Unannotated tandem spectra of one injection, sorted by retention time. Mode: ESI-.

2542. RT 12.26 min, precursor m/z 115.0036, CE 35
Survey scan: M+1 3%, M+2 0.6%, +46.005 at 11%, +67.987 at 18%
70.976 -> 100

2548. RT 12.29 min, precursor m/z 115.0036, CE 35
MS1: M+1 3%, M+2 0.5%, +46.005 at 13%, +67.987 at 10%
70.973 -> 100

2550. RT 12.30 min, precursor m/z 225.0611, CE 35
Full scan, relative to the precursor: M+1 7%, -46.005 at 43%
179.074 -> 100

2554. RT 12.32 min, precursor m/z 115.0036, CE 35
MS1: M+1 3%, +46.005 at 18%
71.003 -> 100

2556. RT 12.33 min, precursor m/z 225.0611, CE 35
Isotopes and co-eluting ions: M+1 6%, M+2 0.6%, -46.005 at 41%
179.070 -> 100

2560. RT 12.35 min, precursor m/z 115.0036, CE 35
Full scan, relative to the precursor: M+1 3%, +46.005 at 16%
71.080 -> 100

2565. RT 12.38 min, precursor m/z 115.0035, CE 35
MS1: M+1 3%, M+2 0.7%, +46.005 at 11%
70.981 -> 100

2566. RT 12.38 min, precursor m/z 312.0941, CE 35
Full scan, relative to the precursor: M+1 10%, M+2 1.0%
134.161 -> 53
265.349 -> 21
265.985 -> 100

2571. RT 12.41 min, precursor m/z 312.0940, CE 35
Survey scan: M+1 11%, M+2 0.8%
134.069 -> 62
265.416 -> 27
266.029 -> 100

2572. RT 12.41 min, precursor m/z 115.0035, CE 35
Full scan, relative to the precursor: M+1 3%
71.005 -> 100

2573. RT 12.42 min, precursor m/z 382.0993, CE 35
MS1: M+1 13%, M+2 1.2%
114.993 -> 100
247.108 -> 11

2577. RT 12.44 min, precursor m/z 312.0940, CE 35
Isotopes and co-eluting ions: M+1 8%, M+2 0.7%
134.062 -> 56
265.399 -> 14
266.014 -> 100

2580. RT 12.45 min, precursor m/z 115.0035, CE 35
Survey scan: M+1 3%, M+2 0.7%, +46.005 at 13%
71.001 -> 100

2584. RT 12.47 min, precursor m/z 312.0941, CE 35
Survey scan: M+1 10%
134.100 -> 47
265.937 -> 100

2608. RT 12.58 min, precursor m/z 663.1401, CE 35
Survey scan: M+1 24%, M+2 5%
331.052 -> 100

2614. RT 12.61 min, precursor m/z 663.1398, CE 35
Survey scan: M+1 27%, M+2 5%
331.065 -> 100

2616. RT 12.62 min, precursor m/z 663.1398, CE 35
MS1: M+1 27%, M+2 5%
331.056 -> 100
332.164 -> 62

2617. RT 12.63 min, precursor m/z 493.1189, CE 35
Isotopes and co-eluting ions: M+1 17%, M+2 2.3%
330.997 -> 100
433.072 -> 9

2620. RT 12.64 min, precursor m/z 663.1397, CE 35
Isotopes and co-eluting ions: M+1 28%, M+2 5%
331.061 -> 100

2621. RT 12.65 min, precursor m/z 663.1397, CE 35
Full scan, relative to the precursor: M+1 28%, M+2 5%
331.043 -> 100
332.165 -> 35

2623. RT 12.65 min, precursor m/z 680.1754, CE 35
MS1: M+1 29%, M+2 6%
331.147 -> 100

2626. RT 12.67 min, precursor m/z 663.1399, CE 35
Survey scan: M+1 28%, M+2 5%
331.052 -> 100

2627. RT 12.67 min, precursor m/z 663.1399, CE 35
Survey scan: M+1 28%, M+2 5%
331.041 -> 100
332.120 -> 44

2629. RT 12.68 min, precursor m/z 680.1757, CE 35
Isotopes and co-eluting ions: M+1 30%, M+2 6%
331.086 -> 100

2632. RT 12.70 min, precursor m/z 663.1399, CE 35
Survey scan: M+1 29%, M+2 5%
331.057 -> 100

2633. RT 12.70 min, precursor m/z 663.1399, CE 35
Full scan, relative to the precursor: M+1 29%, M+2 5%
331.043 -> 100
332.121 -> 17

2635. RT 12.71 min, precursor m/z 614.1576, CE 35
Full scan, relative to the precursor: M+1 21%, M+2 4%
331.062 -> 100

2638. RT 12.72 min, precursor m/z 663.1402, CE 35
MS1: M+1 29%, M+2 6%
331.045 -> 100

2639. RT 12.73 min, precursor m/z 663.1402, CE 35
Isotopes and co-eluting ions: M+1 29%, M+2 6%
331.047 -> 100
332.092 -> 7

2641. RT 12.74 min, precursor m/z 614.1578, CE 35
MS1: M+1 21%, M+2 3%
331.036 -> 100

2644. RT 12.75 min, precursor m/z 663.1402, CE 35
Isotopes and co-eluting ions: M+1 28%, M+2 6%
331.048 -> 100

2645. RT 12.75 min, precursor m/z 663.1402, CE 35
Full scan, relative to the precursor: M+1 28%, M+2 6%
331.050 -> 100
332.218 -> 9

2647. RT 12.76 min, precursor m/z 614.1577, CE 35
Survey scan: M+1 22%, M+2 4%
331.045 -> 100

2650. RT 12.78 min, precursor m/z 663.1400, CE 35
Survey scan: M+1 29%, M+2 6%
331.059 -> 100

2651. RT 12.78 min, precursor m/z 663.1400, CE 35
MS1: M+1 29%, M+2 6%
331.034 -> 100
332.054 -> 89

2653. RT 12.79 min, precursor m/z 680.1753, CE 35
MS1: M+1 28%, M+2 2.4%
331.174 -> 100

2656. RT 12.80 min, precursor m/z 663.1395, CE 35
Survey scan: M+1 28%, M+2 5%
331.053 -> 100

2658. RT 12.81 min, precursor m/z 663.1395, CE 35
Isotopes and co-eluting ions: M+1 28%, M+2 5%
331.065 -> 96
332.066 -> 100
444.116 -> 4
604.850 -> 6

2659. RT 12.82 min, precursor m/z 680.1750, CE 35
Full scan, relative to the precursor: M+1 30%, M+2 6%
331.049 -> 100

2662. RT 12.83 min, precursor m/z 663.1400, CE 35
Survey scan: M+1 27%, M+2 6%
331.055 -> 100

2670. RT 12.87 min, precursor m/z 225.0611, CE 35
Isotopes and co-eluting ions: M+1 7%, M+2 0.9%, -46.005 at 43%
179.090 -> 100

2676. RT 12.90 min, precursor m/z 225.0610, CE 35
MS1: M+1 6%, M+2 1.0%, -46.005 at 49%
179.062 -> 100

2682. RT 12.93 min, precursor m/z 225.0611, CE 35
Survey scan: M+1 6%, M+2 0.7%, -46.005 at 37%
179.047 -> 100

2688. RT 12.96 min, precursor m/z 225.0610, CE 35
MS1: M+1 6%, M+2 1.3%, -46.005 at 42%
179.058 -> 100

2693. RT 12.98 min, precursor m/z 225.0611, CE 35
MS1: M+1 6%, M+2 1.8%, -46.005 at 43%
179.074 -> 100

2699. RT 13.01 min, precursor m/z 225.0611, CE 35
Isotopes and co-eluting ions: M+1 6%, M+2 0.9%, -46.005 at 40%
179.030 -> 100

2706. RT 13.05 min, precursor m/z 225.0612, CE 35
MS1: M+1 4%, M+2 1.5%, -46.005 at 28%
179.106 -> 100

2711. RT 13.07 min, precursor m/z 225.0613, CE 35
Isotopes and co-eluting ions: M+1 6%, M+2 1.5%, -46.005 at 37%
179.048 -> 100

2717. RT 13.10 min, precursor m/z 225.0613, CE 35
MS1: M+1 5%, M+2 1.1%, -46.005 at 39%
179.066 -> 100

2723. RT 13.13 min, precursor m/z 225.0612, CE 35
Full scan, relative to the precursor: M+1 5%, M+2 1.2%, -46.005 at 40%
179.055 -> 100

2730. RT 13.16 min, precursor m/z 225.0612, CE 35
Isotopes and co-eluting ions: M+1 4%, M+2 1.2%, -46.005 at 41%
179.027 -> 100

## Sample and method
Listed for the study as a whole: Jatropha curcas, blank sample
Mass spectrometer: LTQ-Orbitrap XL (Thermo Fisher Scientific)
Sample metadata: organism: Jatropha curcas; dev stage: stage 1 (female flower-buds); isolate: KDRI2022_SE15_JC0001; tissue: fruit
Project: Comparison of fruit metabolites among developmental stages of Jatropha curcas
